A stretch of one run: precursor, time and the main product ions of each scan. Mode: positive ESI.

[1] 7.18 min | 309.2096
97.066 18
98.974 26
107.050 39
111.044 17
118.922 17
130.082 16
133.104 22
135.043 18
136.933 18
137.060 100
138.062 16
139.063 16
139.897 18
147.115 18
154.947 18
189.129 26
203.148 17
249.170 17

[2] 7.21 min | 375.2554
111.057 60
119.087 92
121.099 55
131.082 51
136.110 51
136.925 51
141.072 57
160.075 58
163.109 51
196.118 68
198.160 59
210.975 52
235.090 58
249.112 100
263.166 59
265.125 51
272.846 52
344.124 52

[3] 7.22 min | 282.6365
95.090 65
104.106 66
116.952 61
121.099 56
123.098 59
136.936 91
149.034 62
150.095 76
155.103 56
163.147 70
167.103 77
172.007 65
181.133 63
187.112 65
192.957 100
240.109 70
248.188 57
262.147 63

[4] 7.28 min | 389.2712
99.045 28
118.927 27
136.935 100
149.024 45
159.974 26
172.946 26
190.973 24
197.987 29
215.021 39
224.122 23
233.028 28
238.993 30
251.040 26
287.190 25
287.905 30
329.174 28
340.338 25
351.014 24

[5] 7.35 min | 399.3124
107.089 58
111.082 57
118.982 57
119.082 65
133.066 61
135.088 68
148.080 57
162.100 63
181.050 80
194.990 55
221.116 62
241.950 55
263.043 59
266.294 57
269.755 65
294.323 57
339.131 55
366.402 100

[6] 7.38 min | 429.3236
109.103 11
160.960 9
184.072 9
189.163 14
204.996 10
215.187 9
218.078 10
222.011 9
228.983 18
249.114 9
249.179 9
280.080 9
292.683 9
294.139 9
294.309 9
371.281 11
391.200 9
429.317 100

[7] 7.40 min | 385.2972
97.068 5
109.113 5
110.059 5
119.090 5
139.111 6
149.124 5
153.058 5
166.130 6
176.110 11
181.125 6
195.124 5
206.984 5
240.031 6
276.122 10
309.213 7
366.324 6
382.327 5
385.293 100

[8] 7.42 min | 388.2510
121.068 29
136.932 29
139.039 33
148.116 38
149.097 60
167.105 46
176.104 40
177.073 28
194.118 72
201.006 33
216.096 45
276.121 100
284.169 29
345.066 30
350.939 29
385.285 33
386.300 67
388.246 39

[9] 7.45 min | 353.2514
95.085 37
112.993 40
121.064 35
121.103 60
125.002 52
128.130 39
135.117 45
136.116 50
155.107 100
159.032 38
164.109 50
184.076 91
222.114 57
227.132 42
263.198 36
292.156 37
292.683 36
293.179 44

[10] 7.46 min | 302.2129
106.065 49
113.000 44
118.920 46
136.928 100
143.086 45
152.101 54
154.943 72
162.950 69
172.953 43
175.158 49
184.074 64
190.094 41
194.982 45
196.955 45
198.971 45
203.108 43
210.975 37
226.955 39

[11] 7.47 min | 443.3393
104.103 5
123.081 5
137.135 5
165.054 5
171.970 5
173.136 5
182.131 5
197.078 5
197.108 5
209.116 6
212.991 6
265.221 6
268.055 5
295.154 5
359.292 5
369.313 5
434.255 7
443.333 100

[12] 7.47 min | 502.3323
104.108 17
128.040 17
145.996 32
164.012 18
176.991 55
184.072 34
200.073 18
258.272 19
310.145 19
348.319 17
367.193 23
379.312 24
392.217 21
445.269 21
459.286 100
460.283 23
477.288 18
499.306 18

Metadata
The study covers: Acropora, Porites
Mass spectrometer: maXis
This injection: setting: Starbuck island; transect sample: A; material: coral or algae tissue disc; extract: 70% methanol; method: maXis qTOF positive mode
Data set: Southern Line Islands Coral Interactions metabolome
